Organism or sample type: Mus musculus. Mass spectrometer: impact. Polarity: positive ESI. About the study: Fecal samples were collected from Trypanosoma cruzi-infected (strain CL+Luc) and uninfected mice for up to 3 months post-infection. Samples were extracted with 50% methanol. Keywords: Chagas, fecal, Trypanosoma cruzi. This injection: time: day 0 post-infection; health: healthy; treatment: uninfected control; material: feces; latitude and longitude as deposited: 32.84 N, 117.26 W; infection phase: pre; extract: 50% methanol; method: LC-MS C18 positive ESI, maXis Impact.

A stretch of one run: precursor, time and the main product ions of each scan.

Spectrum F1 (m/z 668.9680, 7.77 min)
| mz | I |
| ---: | ---: |
| 103.0435 | 27 |
| 115.0821 | 21 |
| 117.0958 | 100 |
| 157.1096 | 20 |
| 175.1394 | 39 |
| 186.1290 | 25 |
| 233.1768 | 40 |
| 235.1210 | 23 |
| 391.1974 | 23 |
| 665.9429 | 22 |

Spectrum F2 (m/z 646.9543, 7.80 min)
| mz | I |
| ---: | ---: |
| 103.0436 | 21 |
| 108.0903 | 27 |
| 115.0819 | 24 |
| 117.0961 | 100 |
| 131.0759 | 21 |
| 157.1077 | 33 |
| 175.1365 | 84 |
| 186.1279 | 24 |
| 233.1780 | 28 |
| 313.2023 | 26 |

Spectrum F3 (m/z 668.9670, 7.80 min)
| mz | I |
| ---: | ---: |
| 103.0432 | 24 |
| 115.0811 | 19 |
| 117.0969 | 100 |
| 175.1372 | 69 |
| 233.1821 | 29 |
| 313.2034 | 20 |
| 348.2932 | 51 |
| 389.2522 | 22 |
| 391.1941 | 20 |
| 665.4487 | 44 |

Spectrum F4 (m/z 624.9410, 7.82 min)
| mz | I |
| ---: | ---: |
| 87.0491 | 6 |
| 115.0800 | 5 |
| 117.0965 | 17 |
| 157.1069 | 5 |
| 175.1361 | 15 |
| 233.1766 | 6 |
| 477.2668 | 4 |
| 540.0084 | 13 |
| 622.0300 | 100 |
| 623.0295 | 14 |

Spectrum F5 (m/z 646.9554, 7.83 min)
| mz | I |
| ---: | ---: |
| 87.0494 | 30 |
| 103.0445 | 46 |
| 117.0968 | 71 |
| 175.1377 | 55 |
| 233.1796 | 48 |
| 471.3822 | 100 |
| 472.3824 | 53 |
| 521.2930 | 30 |
| 579.3355 | 28 |
| 643.4338 | 39 |

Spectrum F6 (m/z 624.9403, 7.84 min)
| mz | I |
| ---: | ---: |
| 117.0961 | 15 |
| 157.1273 | 7 |
| 175.1364 | 11 |
| 233.1775 | 9 |
| 419.2291 | 7 |
| 535.3067 | 5 |
| 540.0072 | 11 |
| 598.3961 | 5 |
| 622.0293 | 100 |
| 623.0334 | 19 |

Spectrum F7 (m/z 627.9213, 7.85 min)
| mz | I |
| ---: | ---: |
| 99.0859 | 38 |
| 103.0429 | 31 |
| 117.0950 | 100 |
| 175.1392 | 65 |
| 233.1789 | 40 |
| 389.2554 | 31 |
| 419.2234 | 51 |
| 477.2648 | 37 |
| 593.3501 | 40 |
| 598.9010 | 32 |

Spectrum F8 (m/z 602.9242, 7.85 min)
| mz | I |
| ---: | ---: |
| 99.0854 | 12 |
| 115.0796 | 16 |
| 117.0949 | 33 |
| 157.1084 | 12 |
| 165.0962 | 100 |
| 175.1371 | 29 |
| 233.1813 | 16 |
| 313.1977 | 11 |
| 433.2437 | 12 |
| 549.3217 | 16 |

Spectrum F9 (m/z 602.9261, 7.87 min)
| mz | I |
| ---: | ---: |
| 103.0426 | 11 |
| 115.0804 | 22 |
| 117.0953 | 40 |
| 161.0845 | 12 |
| 165.0956 | 100 |
| 175.1375 | 17 |
| 233.1787 | 19 |
| 375.2108 | 19 |
| 433.2449 | 16 |
| 491.2801 | 14 |

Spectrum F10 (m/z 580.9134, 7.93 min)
| mz | I |
| ---: | ---: |
| 87.0497 | 46 |
| 117.0599 | 76 |
| 117.0963 | 97 |
| 175.1380 | 100 |
| 233.1760 | 43 |
| 331.1726 | 41 |
| 389.2506 | 50 |
| 447.2594 | 65 |
| 505.3019 | 47 |
| 554.3697 | 61 |

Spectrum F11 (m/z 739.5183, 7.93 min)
| mz | I |
| ---: | ---: |
| 86.1019 | 77 |
| 116.0751 | 49 |
| 120.0851 | 47 |
| 233.1704 | 27 |
| 261.1630 | 27 |
| 263.1423 | 86 |
| 459.3599 | 100 |
| 460.3637 | 31 |
| 737.4887 | 35 |
| 737.9871 | 21 |

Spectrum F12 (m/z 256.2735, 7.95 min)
| mz | I |
| ---: | ---: |
| 88.0819 | 80 |
| 102.0967 | 100 |
| 130.1277 | 25 |

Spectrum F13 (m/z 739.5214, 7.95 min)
| mz | I |
| ---: | ---: |
| 86.1024 | 57 |
| 116.0760 | 37 |
| 120.0861 | 46 |
| 233.1715 | 29 |
| 263.1422 | 100 |
| 346.2751 | 16 |
| 459.3599 | 70 |
| 460.3623 | 17 |
| 737.4868 | 69 |
| 737.9906 | 49 |

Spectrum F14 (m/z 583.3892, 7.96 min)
| mz | I |
| ---: | ---: |
| 117.0946 | 63 |
| 149.1003 | 67 |
| 157.1080 | 64 |
| 175.1367 | 86 |
| 389.2202 | 79 |
| 447.2532 | 99 |
| 505.2972 | 74 |
| 554.3675 | 100 |
| 555.3790 | 77 |
| 563.3376 | 72 |

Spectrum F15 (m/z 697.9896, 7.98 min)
| mz | I |
| ---: | ---: |
| 87.0487 | 26 |
| 99.0858 | 20 |
| 103.0433 | 25 |
| 115.0805 | 19 |
| 117.0961 | 100 |
| 157.1279 | 34 |
| 175.1385 | 79 |
| 186.1282 | 21 |
| 233.1784 | 41 |
| 313.2022 | 18 |

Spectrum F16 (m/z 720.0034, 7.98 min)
| mz | I |
| ---: | ---: |
| 108.0919 | 36 |
| 117.0952 | 86 |
| 133.0926 | 34 |
| 157.1247 | 36 |
| 175.1367 | 100 |
| 233.1782 | 70 |
| 306.2833 | 32 |
| 667.3898 | 42 |
| 716.4780 | 67 |
| 716.9757 | 41 |

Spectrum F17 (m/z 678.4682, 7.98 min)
| mz | I |
| ---: | ---: |
| 99.0865 | 38 |
| 103.0451 | 37 |
| 108.0906 | 33 |
| 117.0969 | 100 |
| 157.1268 | 24 |
| 175.1362 | 72 |
| 186.1282 | 24 |
| 233.1753 | 32 |
| 637.3779 | 30 |
| 675.4336 | 22 |

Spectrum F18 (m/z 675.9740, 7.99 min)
| mz | I |
| ---: | ---: |
| 87.0498 | 27 |
| 99.0841 | 25 |
| 103.0434 | 27 |
| 117.0953 | 100 |
| 131.0752 | 21 |
| 157.1281 | 25 |
| 175.1366 | 93 |
| 233.1783 | 57 |
| 313.2013 | 24 |
| 463.2600 | 21 |

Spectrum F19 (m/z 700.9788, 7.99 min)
| mz | I |
| ---: | ---: |
| 108.0914 | 27 |
| 117.0965 | 100 |
| 131.0742 | 25 |
| 175.1368 | 78 |
| 186.1281 | 26 |
| 233.1770 | 36 |
| 313.2027 | 26 |
| 333.1544 | 26 |
| 391.1981 | 25 |
| 623.3630 | 30 |

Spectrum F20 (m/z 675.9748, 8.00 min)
| mz | I |
| ---: | ---: |
| 87.0486 | 22 |
| 117.0955 | 100 |
| 133.0912 | 23 |
| 157.1264 | 36 |
| 175.1356 | 52 |
| 233.1786 | 27 |
| 389.2519 | 22 |
| 463.2570 | 29 |
| 579.3385 | 22 |
| 637.3845 | 23 |

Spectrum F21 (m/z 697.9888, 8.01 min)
| mz | I |
| ---: | ---: |
| 117.0951 | 100 |
| 157.1095 | 26 |
| 175.1361 | 42 |
| 186.1280 | 28 |
| 233.1792 | 42 |
| 331.2130 | 24 |
| 449.2384 | 28 |
| 623.3642 | 26 |
| 694.4641 | 39 |
| 694.9570 | 24 |

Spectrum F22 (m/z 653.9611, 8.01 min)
| mz | I |
| ---: | ---: |
| 87.0512 | 31 |
| 115.0802 | 38 |
| 117.0959 | 97 |
| 147.0704 | 21 |
| 157.1264 | 32 |
| 175.1370 | 100 |
| 233.1778 | 46 |
| 389.2538 | 22 |
| 593.3527 | 31 |
| 651.3989 | 24 |

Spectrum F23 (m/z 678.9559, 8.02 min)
| mz | I |
| ---: | ---: |
| 115.0791 | 35 |
| 117.0955 | 100 |
| 157.1097 | 47 |
| 175.1364 | 88 |
| 186.1291 | 39 |
| 233.1788 | 57 |
| 347.1666 | 35 |
| 389.2556 | 58 |
| 405.2073 | 41 |
| 649.4283 | 39 |

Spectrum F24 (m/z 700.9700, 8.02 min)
| mz | I |
| ---: | ---: |
| 117.0946 | 100 |
| 157.1277 | 36 |
| 175.1357 | 86 |
| 233.1807 | 33 |
| 331.2144 | 29 |
| 389.2532 | 38 |
| 447.2877 | 37 |
| 449.2348 | 33 |
| 623.3658 | 43 |
| 681.4112 | 31 |

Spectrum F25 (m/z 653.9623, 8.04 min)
| mz | I |
| ---: | ---: |
| 99.0846 | 34 |
| 103.0442 | 45 |
| 117.0963 | 100 |
| 157.1106 | 42 |
| 157.1247 | 42 |
| 175.1381 | 98 |
| 233.1780 | 51 |
| 419.2274 | 42 |
| 477.2697 | 33 |
| 651.4001 | 39 |

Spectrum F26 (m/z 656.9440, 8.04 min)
| mz | I |
| ---: | ---: |
| 99.0859 | 30 |
| 103.0437 | 43 |
| 117.0955 | 100 |
| 175.1380 | 61 |
| 233.1786 | 30 |
| 389.2556 | 45 |
| 419.2284 | 42 |
| 535.3119 | 30 |
| 593.3568 | 31 |
| 651.3927 | 58 |

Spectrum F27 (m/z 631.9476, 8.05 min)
| mz | I |
| ---: | ---: |
| 87.0494 | 28 |
| 99.0838 | 36 |
| 117.0953 | 100 |
| 133.0908 | 36 |
| 157.1274 | 30 |
| 175.1373 | 80 |
| 233.1766 | 30 |
| 491.2789 | 32 |
| 605.4023 | 23 |
| 607.3655 | 23 |

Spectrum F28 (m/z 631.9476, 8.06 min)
| mz | I |
| ---: | ---: |
| 99.0860 | 26 |
| 115.0811 | 25 |
| 117.0966 | 100 |
| 157.1253 | 39 |
| 175.1366 | 64 |
| 233.1784 | 39 |
| 375.2021 | 39 |
| 433.2422 | 31 |
| 491.2888 | 26 |
| 607.3675 | 49 |

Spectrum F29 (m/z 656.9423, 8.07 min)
| mz | I |
| ---: | ---: |
| 103.0435 | 100 |
| 117.0955 | 92 |
| 157.1281 | 83 |
| 175.1369 | 91 |
| 389.2589 | 70 |
| 419.2289 | 73 |
| 447.2953 | 59 |
| 535.3074 | 83 |
| 593.3520 | 65 |
| 651.3926 | 91 |

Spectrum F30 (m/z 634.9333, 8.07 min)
| mz | I |
| ---: | ---: |
| 103.0440 | 40 |
| 115.0811 | 39 |
| 117.0971 | 100 |
| 175.1381 | 69 |
| 375.1986 | 48 |
| 433.2393 | 58 |
| 491.2836 | 38 |
| 549.3147 | 36 |
| 605.4078 | 38 |
| 607.3758 | 42 |

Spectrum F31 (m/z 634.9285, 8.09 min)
| mz | I |
| ---: | ---: |
| 87.0493 | 39 |
| 103.0439 | 39 |
| 115.0777 | 52 |
| 117.0947 | 100 |
| 375.2033 | 50 |
| 389.2564 | 47 |
| 491.2905 | 86 |
| 605.4143 | 41 |
| 607.3715 | 37 |
| 633.3950 | 37 |

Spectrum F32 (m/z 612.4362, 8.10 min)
| mz | I |
| ---: | ---: |
| 87.0487 | 49 |
| 117.0959 | 100 |
| 175.1341 | 46 |
| 233.1790 | 31 |
| 313.2008 | 34 |
| 389.2198 | 39 |
| 447.2622 | 62 |
| 583.3969 | 34 |
| 609.3441 | 64 |
| 610.3398 | 42 |

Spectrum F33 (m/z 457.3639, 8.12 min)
| mz | I |
| ---: | ---: |
| 121.1045 | 8 |
| 135.1227 | 7 |
| 162.0265 | 23 |
| 165.0957 | 100 |
| 166.0985 | 20 |
| 177.0981 | 7 |

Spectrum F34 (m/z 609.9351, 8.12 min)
| mz | I |
| ---: | ---: |
| 99.0864 | 23 |
| 115.0803 | 45 |
| 117.0582 | 25 |
| 117.0959 | 100 |
| 175.1373 | 95 |
| 233.1775 | 41 |
| 371.2415 | 29 |
| 447.2527 | 34 |
| 505.3062 | 37 |
| 583.3934 | 51 |

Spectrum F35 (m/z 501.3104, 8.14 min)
| mz | I |
| ---: | ---: |
| 184.8935 | 4 |
| 498.3612 | 6 |
| 499.2906 | 10 |
| 499.3411 | 100 |

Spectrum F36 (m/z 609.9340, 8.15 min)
| mz | I |
| ---: | ---: |
| 115.0784 | 35 |
| 117.0572 | 38 |
| 117.0956 | 100 |
| 157.1079 | 45 |
| 165.0958 | 37 |
| 175.1371 | 92 |
| 331.2126 | 40 |
| 505.2969 | 52 |
| 563.3402 | 39 |
| 583.3987 | 44 |

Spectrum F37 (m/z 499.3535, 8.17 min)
| mz | I |
| ---: | ---: |
| 177.0957 | 17 |
| 481.3282 | 45 |
| 482.3372 | 18 |
| 483.3358 | 13 |
| 497.2520 | 11 |
| 497.3584 | 100 |

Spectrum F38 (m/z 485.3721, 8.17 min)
| mz | I |
| ---: | ---: |
| 321.2793 | 100 |
| 322.2835 | 23 |
| 482.2611 | 12 |
| 482.3682 | 12 |
| 483.2594 | 3 |
| 483.3787 | 56 |

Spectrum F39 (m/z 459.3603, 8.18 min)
| mz | I |
| ---: | ---: |
| 149.1016 | 10 |
| 163.1164 | 11 |
| 165.0947 | 100 |
| 166.0990 | 9 |
| 177.0947 | 14 |
| 191.1103 | 15 |
| 197.0849 | 7 |
| 203.1116 | 7 |
| 205.1247 | 20 |
| 457.3499 | 13 |

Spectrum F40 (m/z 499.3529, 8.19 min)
| mz | I |
| ---: | ---: |
| 163.0766 | 30 |
| 177.0932 | 22 |
| 276.1659 | 19 |
| 481.3312 | 49 |
| 482.3340 | 21 |
| 496.3219 | 22 |
| 497.2780 | 22 |
| 497.3227 | 75 |
| 497.3591 | 100 |

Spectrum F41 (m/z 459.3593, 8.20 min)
| mz | I |
| ---: | ---: |
| 109.1064 | 6 |
| 149.0996 | 12 |
| 163.1157 | 6 |
| 165.0952 | 100 |
| 166.0992 | 9 |
| 177.0965 | 6 |
| 191.1101 | 8 |
| 203.1104 | 6 |
| 205.1274 | 17 |
| 457.3486 | 20 |

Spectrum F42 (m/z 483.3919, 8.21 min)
| mz | I |
| ---: | ---: |
| 165.0956 | 10 |
| 321.2780 | 28 |
| 399.3245 | 19 |
| 451.3635 | 10 |
| 480.3183 | 18 |
| 481.2590 | 67 |
| 481.3656 | 100 |

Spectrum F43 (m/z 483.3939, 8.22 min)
| mz | I |
| ---: | ---: |
| 165.0963 | 11 |
| 321.2798 | 25 |
| 322.2842 | 11 |
| 399.3268 | 31 |
| 451.3548 | 17 |
| 453.3675 | 16 |
| 465.3766 | 13 |
| 480.3210 | 35 |
| 481.2561 | 40 |
| 481.3687 | 100 |

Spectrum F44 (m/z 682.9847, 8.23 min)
| mz | I |
| ---: | ---: |
| 99.0861 | 30 |
| 117.0955 | 100 |
| 157.1275 | 48 |
| 175.1371 | 84 |
| 186.1294 | 41 |
| 205.1116 | 31 |
| 233.1805 | 43 |
| 389.2553 | 31 |
| 419.2283 | 27 |
| 447.2947 | 35 |

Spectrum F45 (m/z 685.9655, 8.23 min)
| mz | I |
| ---: | ---: |
| 103.0440 | 48 |
| 117.0951 | 100 |
| 157.1255 | 31 |
| 175.1377 | 71 |
| 233.1783 | 37 |
| 313.2044 | 29 |
| 389.2517 | 35 |
| 419.2284 | 32 |
| 477.2690 | 34 |
| 593.3548 | 42 |

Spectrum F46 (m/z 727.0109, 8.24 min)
| mz | I |
| ---: | ---: |
| 87.0490 | 17 |
| 99.0851 | 18 |
| 117.0958 | 68 |
| 133.0895 | 19 |
| 157.1265 | 21 |
| 175.1387 | 30 |
| 233.1780 | 24 |
| 723.4869 | 100 |
| 723.9896 | 66 |
| 724.4833 | 18 |

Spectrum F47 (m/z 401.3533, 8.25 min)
| mz | I |
| ---: | ---: |
| 95.0919 | 9 |
| 97.0703 | 48 |
| 109.0700 | 100 |
| 109.1066 | 10 |
| 123.0850 | 16 |
| 145.1059 | 8 |
| 161.1376 | 8 |
| 163.1146 | 8 |
| 299.2380 | 16 |
| 383.3329 | 25 |

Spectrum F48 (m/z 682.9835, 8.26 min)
| mz | I |
| ---: | ---: |
| 99.0861 | 30 |
| 103.0434 | 33 |
| 115.0813 | 33 |
| 117.0958 | 100 |
| 157.1092 | 30 |
| 175.1350 | 40 |
| 233.1793 | 47 |
| 477.2702 | 35 |
| 535.3187 | 33 |
| 651.3894 | 45 |

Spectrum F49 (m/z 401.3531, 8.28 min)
| mz | I |
| ---: | ---: |
| 95.0908 | 9 |
| 97.0699 | 62 |
| 109.0695 | 100 |
| 109.1055 | 9 |
| 121.1062 | 9 |
| 123.0850 | 17 |
| 147.1214 | 8 |
| 177.1318 | 8 |
| 299.2407 | 13 |
| 383.3333 | 24 |

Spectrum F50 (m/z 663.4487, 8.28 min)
| mz | I |
| ---: | ---: |
| 103.0455 | 42 |
| 117.0957 | 100 |
| 157.1263 | 37 |
| 175.1367 | 42 |
| 389.2571 | 36 |
| 433.2421 | 41 |
| 447.3009 | 31 |
| 491.2826 | 30 |
| 549.3246 | 29 |
| 661.4340 | 29 |

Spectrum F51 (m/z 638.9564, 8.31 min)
| mz | I |
| ---: | ---: |
| 87.0493 | 26 |
| 108.0919 | 34 |
| 117.0949 | 100 |
| 157.1292 | 27 |
| 175.1374 | 81 |
| 233.1782 | 26 |
| 389.2136 | 24 |
| 447.2647 | 54 |
| 505.2944 | 38 |
| 621.3796 | 44 |

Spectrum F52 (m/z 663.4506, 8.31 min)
| mz | I |
| ---: | ---: |
| 87.0486 | 36 |
| 99.0858 | 39 |
| 117.0964 | 100 |
| 157.1255 | 51 |
| 175.1357 | 44 |
| 233.1810 | 73 |
| 313.2018 | 49 |
| 433.2398 | 35 |
| 491.2800 | 51 |
| 660.4381 | 62 |

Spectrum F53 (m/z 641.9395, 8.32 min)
| mz | I |
| ---: | ---: |
| 81.0391 | 18 |
| 117.0585 | 21 |
| 117.0954 | 100 |
| 157.1072 | 25 |
| 175.1367 | 59 |
| 389.2543 | 31 |
| 447.2589 | 41 |
| 563.3467 | 22 |
| 612.4169 | 44 |
| 621.3864 | 19 |

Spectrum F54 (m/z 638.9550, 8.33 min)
| mz | I |
| ---: | ---: |
| 117.0582 | 44 |
| 117.0965 | 100 |
| 157.1295 | 52 |
| 175.0992 | 47 |
| 175.1375 | 87 |
| 233.1774 | 43 |
| 313.1994 | 49 |
| 505.2987 | 53 |
| 563.3396 | 46 |
| 621.3819 | 50 |

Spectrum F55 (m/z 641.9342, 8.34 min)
| mz | I |
| ---: | ---: |
| 81.0376 | 41 |
| 117.0591 | 59 |
| 117.0956 | 100 |
| 175.1357 | 56 |
| 389.2256 | 41 |
| 389.2502 | 63 |
| 447.2547 | 54 |
| 505.2976 | 58 |
| 563.3427 | 44 |
| 621.3745 | 40 |

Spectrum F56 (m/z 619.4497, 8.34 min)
| mz | I |
| ---: | ---: |
| 87.0512 | 45 |
| 115.0819 | 27 |
| 117.0944 | 38 |
| 131.0736 | 22 |
| 157.1262 | 30 |
| 175.1351 | 23 |
| 393.9692 | 27 |
| 477.9930 | 43 |
| 540.0088 | 100 |
| 558.0129 | 34 |

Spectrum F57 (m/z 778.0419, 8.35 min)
| mz | I |
| ---: | ---: |
| 99.0849 | 24 |
| 108.0902 | 42 |
| 117.0961 | 100 |
| 157.1267 | 27 |
| 175.1390 | 83 |
| 186.1288 | 32 |
| 233.1796 | 43 |
| 313.2035 | 24 |
| 389.2555 | 23 |
| 435.2222 | 19 |

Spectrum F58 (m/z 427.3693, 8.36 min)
| mz | I |
| ---: | ---: |
| 137.1015 | 6 |
| 149.1000 | 13 |
| 163.1156 | 8 |
| 165.0956 | 100 |
| 166.0986 | 11 |
| 177.0960 | 12 |
| 191.1108 | 9 |
| 203.1090 | 8 |
| 205.1268 | 16 |
| 219.1411 | 5 |

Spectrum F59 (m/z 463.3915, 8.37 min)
| mz | I |
| ---: | ---: |
| 149.1006 | 13 |
| 165.0956 | 100 |
| 166.0990 | 11 |
| 177.0955 | 9 |
| 191.1103 | 12 |
| 203.1105 | 10 |
| 205.1268 | 20 |
| 219.1404 | 8 |
| 231.1409 | 8 |
| 427.3594 | 23 |

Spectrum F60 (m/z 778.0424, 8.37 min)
| mz | I |
| ---: | ---: |
| 99.0846 | 30 |
| 103.0437 | 30 |
| 117.0953 | 100 |
| 157.1264 | 28 |
| 175.1363 | 66 |
| 233.1809 | 40 |
| 313.2004 | 35 |
| 774.0134 | 29 |
| 774.5263 | 50 |
| 775.0128 | 47 |

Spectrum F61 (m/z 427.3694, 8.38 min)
| mz | I |
| ---: | ---: |
| 137.1003 | 7 |
| 149.1002 | 14 |
| 163.1163 | 10 |
| 165.0955 | 100 |
| 166.0985 | 11 |
| 177.0952 | 14 |
| 191.1112 | 14 |
| 203.1103 | 10 |
| 205.1267 | 12 |
| 219.1411 | 5 |

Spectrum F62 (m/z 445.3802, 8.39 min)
| mz | I |
| ---: | ---: |
| 137.1005 | 9 |
| 149.1008 | 18 |
| 163.1159 | 11 |
| 165.0955 | 100 |
| 166.0985 | 14 |
| 177.0956 | 17 |
| 191.1094 | 12 |
| 203.1131 | 11 |
| 205.1266 | 32 |
| 427.3596 | 13 |

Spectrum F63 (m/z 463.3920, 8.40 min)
| mz | I |
| ---: | ---: |
| 149.1008 | 13 |
| 163.1171 | 10 |
| 165.0957 | 100 |
| 166.0989 | 13 |
| 177.0960 | 13 |
| 191.1102 | 13 |
| 203.1099 | 8 |
| 205.1268 | 16 |
| 219.1431 | 9 |
| 427.3602 | 23 |

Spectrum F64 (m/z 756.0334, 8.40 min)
| mz | I |
| ---: | ---: |
| 108.0903 | 30 |
| 115.0813 | 54 |
| 117.0947 | 92 |
| 175.1362 | 100 |
| 186.1305 | 42 |
| 233.1777 | 45 |
| 447.2931 | 33 |
| 681.4050 | 28 |
| 752.5087 | 85 |
| 753.0031 | 57 |

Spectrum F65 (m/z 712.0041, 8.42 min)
| mz | I |
| ---: | ---: |
| 103.0443 | 32 |
| 108.0911 | 35 |
| 115.0809 | 32 |
| 117.0964 | 100 |
| 175.1379 | 100 |
| 186.1292 | 31 |
| 233.1778 | 51 |
| 593.3530 | 31 |
| 651.3923 | 30 |
| 709.4408 | 38 |

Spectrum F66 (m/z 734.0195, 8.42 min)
| mz | I |
| ---: | ---: |
| 99.0867 | 42 |
| 117.0963 | 82 |
| 157.1278 | 31 |
| 175.1376 | 100 |
| 186.1274 | 27 |
| 215.1504 | 30 |
| 233.1783 | 39 |
| 306.2804 | 32 |
| 389.2542 | 38 |
| 579.3345 | 28 |

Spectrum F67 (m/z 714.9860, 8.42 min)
| mz | I |
| ---: | ---: |
| 87.0491 | 42 |
| 103.0446 | 92 |
| 117.0961 | 100 |
| 157.1075 | 46 |
| 175.1375 | 94 |
| 186.1291 | 48 |
| 389.2508 | 39 |
| 419.2269 | 44 |
| 535.3118 | 51 |
| 651.3963 | 64 |

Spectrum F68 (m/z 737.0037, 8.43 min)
| mz | I |
| ---: | ---: |
| 117.0967 | 100 |
| 175.1375 | 64 |
| 186.1283 | 42 |
| 233.1795 | 47 |
| 313.2003 | 30 |
| 389.2501 | 35 |
| 447.2961 | 28 |
| 505.3385 | 29 |
| 521.2924 | 27 |
| 695.4203 | 31 |

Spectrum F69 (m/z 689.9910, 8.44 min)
| mz | I |
| ---: | ---: |
| 99.0869 | 32 |
| 103.0451 | 27 |
| 117.0973 | 89 |
| 157.1268 | 43 |
| 175.1364 | 100 |
| 186.1290 | 34 |
| 389.2542 | 47 |
| 433.2449 | 33 |
| 549.3243 | 43 |
| 607.3633 | 31 |

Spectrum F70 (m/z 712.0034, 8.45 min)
| mz | I |
| ---: | ---: |
| 87.0508 | 27 |
| 103.0431 | 26 |
| 115.0812 | 27 |
| 117.0959 | 100 |
| 157.1275 | 23 |
| 175.1386 | 53 |
| 233.1784 | 35 |
| 331.2089 | 29 |
| 389.2509 | 36 |
| 709.4551 | 41 |

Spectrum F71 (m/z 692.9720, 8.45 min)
| mz | I |
| ---: | ---: |
| 103.0443 | 39 |
| 117.0951 | 100 |
| 157.1265 | 43 |
| 175.1372 | 83 |
| 186.1275 | 46 |
| 389.2485 | 42 |
| 433.2404 | 35 |
| 447.2939 | 36 |
| 607.3658 | 45 |
| 665.4142 | 35 |

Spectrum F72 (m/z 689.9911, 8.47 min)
| mz | I |
| ---: | ---: |
| 103.0440 | 42 |
| 117.0953 | 80 |
| 133.0915 | 27 |
| 157.1276 | 29 |
| 175.1369 | 100 |
| 186.1274 | 32 |
| 233.1793 | 49 |
| 491.2820 | 29 |
| 549.3226 | 30 |
| 665.4052 | 23 |

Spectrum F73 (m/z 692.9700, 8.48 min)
| mz | I |
| ---: | ---: |
| 99.0864 | 45 |
| 117.0957 | 100 |
| 133.0899 | 74 |
| 175.1348 | 80 |
| 233.1786 | 93 |
| 375.2012 | 51 |
| 433.2483 | 60 |
| 447.2972 | 56 |
| 607.3608 | 87 |
| 665.4091 | 55 |

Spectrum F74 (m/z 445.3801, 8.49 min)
| mz | I |
| ---: | ---: |
| 149.1018 | 14 |
| 151.0797 | 17 |
| 163.1159 | 14 |
| 165.0955 | 100 |
| 166.0990 | 9 |
| 175.1153 | 8 |
| 177.0955 | 13 |
| 191.1099 | 13 |
| 203.1097 | 9 |
| 205.1275 | 17 |

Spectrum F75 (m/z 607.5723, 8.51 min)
| mz | I |
| ---: | ---: |
| 121.1070 | 11 |
| 123.1229 | 11 |
| 135.1220 | 9 |
| 163.1523 | 9 |
| 189.1672 | 16 |
| 203.1841 | 10 |
| 205.2004 | 9 |
| 285.2608 | 14 |
| 369.3538 | 100 |
| 370.3594 | 29 |

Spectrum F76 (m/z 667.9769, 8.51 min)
| mz | I |
| ---: | ---: |
| 108.0910 | 34 |
| 115.0819 | 26 |
| 117.0966 | 100 |
| 157.1259 | 26 |
| 175.1360 | 66 |
| 233.1774 | 32 |
| 447.2590 | 24 |
| 563.3384 | 38 |
| 621.3834 | 33 |
| 665.0944 | 28 |

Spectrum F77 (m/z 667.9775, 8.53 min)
| mz | I |
| ---: | ---: |
| 115.0809 | 41 |
| 117.0964 | 100 |
| 157.1259 | 37 |
| 175.1380 | 88 |
| 233.1780 | 41 |
| 389.2185 | 37 |
| 447.2606 | 50 |
| 447.2909 | 47 |
| 664.7621 | 51 |
| 665.0881 | 43 |

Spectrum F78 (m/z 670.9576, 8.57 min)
| mz | I |
| ---: | ---: |
| 99.0850 | 46 |
| 108.0908 | 37 |
| 115.0795 | 41 |
| 117.0957 | 100 |
| 175.1366 | 54 |
| 233.1802 | 38 |
| 447.2561 | 48 |
| 505.3061 | 44 |
| 641.4374 | 37 |
| 669.4337 | 53 |

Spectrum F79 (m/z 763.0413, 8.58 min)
| mz | I |
| ---: | ---: |
| 99.0864 | 37 |
| 103.0459 | 29 |
| 115.0803 | 23 |
| 117.0960 | 100 |
| 157.1290 | 42 |
| 175.1360 | 56 |
| 186.1288 | 40 |
| 233.1789 | 47 |
| 637.3751 | 25 |
| 753.4600 | 24 |

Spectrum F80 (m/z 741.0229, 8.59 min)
| mz | I |
| ---: | ---: |
| 99.0861 | 43 |
| 117.0959 | 96 |
| 157.1276 | 45 |
| 175.1376 | 100 |
| 186.1286 | 38 |
| 233.1786 | 60 |
| 447.2925 | 33 |
| 467.8135 | 26 |
| 505.3383 | 28 |
| 563.3823 | 26 |

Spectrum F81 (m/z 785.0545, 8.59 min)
| mz | I |
| ---: | ---: |
| 99.0858 | 27 |
| 115.0796 | 24 |
| 117.0956 | 100 |
| 157.1260 | 45 |
| 175.1375 | 51 |
| 233.1784 | 46 |
| 291.2152 | 20 |
| 781.0228 | 34 |
| 781.5262 | 64 |
| 782.0359 | 53 |

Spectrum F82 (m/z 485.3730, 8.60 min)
| mz | I |
| ---: | ---: |
| 482.3655 | 9 |
| 483.2744 | 4 |
| 483.3454 | 100 |

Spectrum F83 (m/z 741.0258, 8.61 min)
| mz | I |
| ---: | ---: |
| 87.0506 | 34 |
| 115.0803 | 29 |
| 117.0961 | 100 |
| 157.1263 | 37 |
| 175.1357 | 88 |
| 186.1299 | 24 |
| 233.1808 | 46 |
| 389.2554 | 40 |
| 447.2967 | 29 |
| 505.3333 | 25 |

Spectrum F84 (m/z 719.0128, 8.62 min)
| mz | I |
| ---: | ---: |
| 103.0443 | 46 |
| 115.0798 | 32 |
| 117.0956 | 100 |
| 175.1366 | 94 |
| 186.1277 | 41 |
| 233.1789 | 52 |
| 313.2046 | 37 |
| 331.2089 | 31 |
| 549.3264 | 30 |
| 665.4130 | 41 |

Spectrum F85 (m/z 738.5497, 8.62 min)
| mz | I |
| ---: | ---: |
| 117.0961 | 100 |
| 157.1094 | 37 |
| 157.1254 | 44 |
| 175.1372 | 64 |
| 186.1297 | 35 |
| 389.2548 | 46 |
| 447.2944 | 33 |
| 505.3387 | 37 |
| 736.4992 | 50 |
| 736.9921 | 51 |

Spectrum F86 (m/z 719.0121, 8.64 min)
| mz | I |
| ---: | ---: |
| 99.0855 | 29 |
| 108.0906 | 34 |
| 115.0819 | 27 |
| 117.0959 | 94 |
| 157.1255 | 38 |
| 175.1361 | 100 |
| 233.1781 | 55 |
| 433.2422 | 29 |
| 447.2946 | 30 |
| 607.3658 | 32 |

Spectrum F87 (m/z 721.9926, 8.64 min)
| mz | I |
| ---: | ---: |
| 99.0851 | 37 |
| 117.0953 | 100 |
| 175.1379 | 70 |
| 186.1293 | 31 |
| 233.1793 | 33 |
| 389.2538 | 47 |
| 433.2437 | 34 |
| 447.2974 | 35 |
| 491.2889 | 31 |
| 549.3245 | 32 |

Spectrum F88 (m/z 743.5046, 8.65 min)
| mz | I |
| ---: | ---: |
| 117.0949 | 100 |
| 157.1066 | 55 |
| 175.1372 | 85 |
| 186.1287 | 56 |
| 233.1790 | 53 |
| 447.2968 | 78 |
| 505.3323 | 57 |
| 563.3832 | 48 |
| 621.4191 | 53 |
| 679.4623 | 48 |

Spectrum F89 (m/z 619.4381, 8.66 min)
| mz | I |
| ---: | ---: |
| 87.0501 | 48 |
| 117.0960 | 100 |
| 175.1394 | 48 |
| 177.1164 | 43 |
| 233.1808 | 35 |
| 313.2071 | 37 |
| 389.2586 | 45 |
| 447.2897 | 51 |
| 505.3332 | 42 |
| 540.0115 | 72 |

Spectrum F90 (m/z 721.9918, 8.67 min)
| mz | I |
| ---: | ---: |
| 99.0852 | 40 |
| 115.0810 | 34 |
| 117.0959 | 100 |
| 157.1266 | 39 |
| 175.1372 | 98 |
| 233.1796 | 46 |
| 389.2518 | 41 |
| 433.2454 | 38 |
| 447.2948 | 29 |
| 549.3264 | 36 |

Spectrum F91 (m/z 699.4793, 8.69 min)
| mz | I |
| ---: | ---: |
| 117.0591 | 53 |
| 117.0953 | 100 |
| 133.0918 | 56 |
| 157.1261 | 54 |
| 175.1368 | 79 |
| 186.1275 | 67 |
| 233.1798 | 56 |
| 389.2532 | 59 |
| 447.2589 | 68 |
| 621.3772 | 54 |

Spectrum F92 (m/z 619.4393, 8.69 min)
| mz | I |
| ---: | ---: |
| 87.0504 | 59 |
| 117.0960 | 100 |
| 133.0914 | 50 |
| 157.1280 | 72 |
| 175.1375 | 65 |
| 389.2572 | 80 |
| 447.2902 | 54 |
| 505.3362 | 60 |
| 540.0056 | 98 |
| 558.0207 | 41 |

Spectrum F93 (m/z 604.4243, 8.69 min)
| mz | I |
| ---: | ---: |
| 99.0852 | 33 |
| 117.0974 | 100 |
| 133.0897 | 45 |
| 175.1369 | 49 |
| 313.2022 | 47 |
| 389.2502 | 81 |
| 437.2364 | 44 |
| 447.2962 | 44 |
| 505.3340 | 39 |
| 553.3257 | 42 |

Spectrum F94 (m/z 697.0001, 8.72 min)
| mz | I |
| ---: | ---: |
| 117.0602 | 43 |
| 117.0969 | 100 |
| 157.1277 | 39 |
| 175.1011 | 39 |
| 175.1357 | 73 |
| 233.1785 | 38 |
| 389.2491 | 60 |
| 447.2643 | 40 |
| 563.3381 | 42 |
| 679.4186 | 40 |

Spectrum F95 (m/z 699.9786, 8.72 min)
| mz | I |
| ---: | ---: |
| 99.0852 | 48 |
| 117.0597 | 46 |
| 117.0958 | 100 |
| 157.1256 | 45 |
| 175.1368 | 73 |
| 186.1275 | 51 |
| 233.1775 | 51 |
| 306.2803 | 45 |
| 389.2513 | 72 |
| 505.2983 | 57 |

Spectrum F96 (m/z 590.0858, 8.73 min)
| mz | I |
| ---: | ---: |
| 117.0948 | 82 |
| 133.0907 | 100 |
| 175.1367 | 99 |
| 331.2103 | 45 |
| 389.2557 | 72 |
| 393.2151 | 56 |
| 447.2961 | 77 |
| 505.3353 | 70 |
| 509.2929 | 51 |
| 567.3369 | 48 |

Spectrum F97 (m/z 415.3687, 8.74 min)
| mz | I |
| ---: | ---: |
| 123.0861 | 4 |
| 151.0800 | 100 |
| 152.0831 | 11 |
| 177.0951 | 5 |
| 191.1115 | 24 |
| 192.1136 | 4 |
| 205.1255 | 4 |

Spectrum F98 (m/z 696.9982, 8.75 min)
| mz | I |
| ---: | ---: |
| 115.0812 | 36 |
| 117.0964 | 100 |
| 133.0901 | 41 |
| 157.1274 | 54 |
| 175.1374 | 92 |
| 233.1758 | 44 |
| 389.2543 | 46 |
| 447.2549 | 39 |
| 621.3855 | 39 |
| 693.4828 | 56 |

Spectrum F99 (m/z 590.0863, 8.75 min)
| mz | I |
| ---: | ---: |
| 115.0808 | 76 |
| 117.0963 | 100 |
| 175.1368 | 82 |
| 389.2558 | 94 |
| 393.2139 | 85 |
| 411.2479 | 56 |
| 447.2943 | 95 |
| 505.3283 | 53 |
| 563.3690 | 53 |
| 567.3397 | 59 |

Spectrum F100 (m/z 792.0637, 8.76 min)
| mz | I |
| ---: | ---: |
| 99.0854 | 23 |
| 115.0803 | 31 |
| 117.0948 | 72 |
| 157.1082 | 27 |
| 157.1267 | 42 |
| 175.1378 | 100 |
| 186.1287 | 38 |
| 233.1779 | 28 |
| 447.2990 | 19 |
| 695.4149 | 20 |
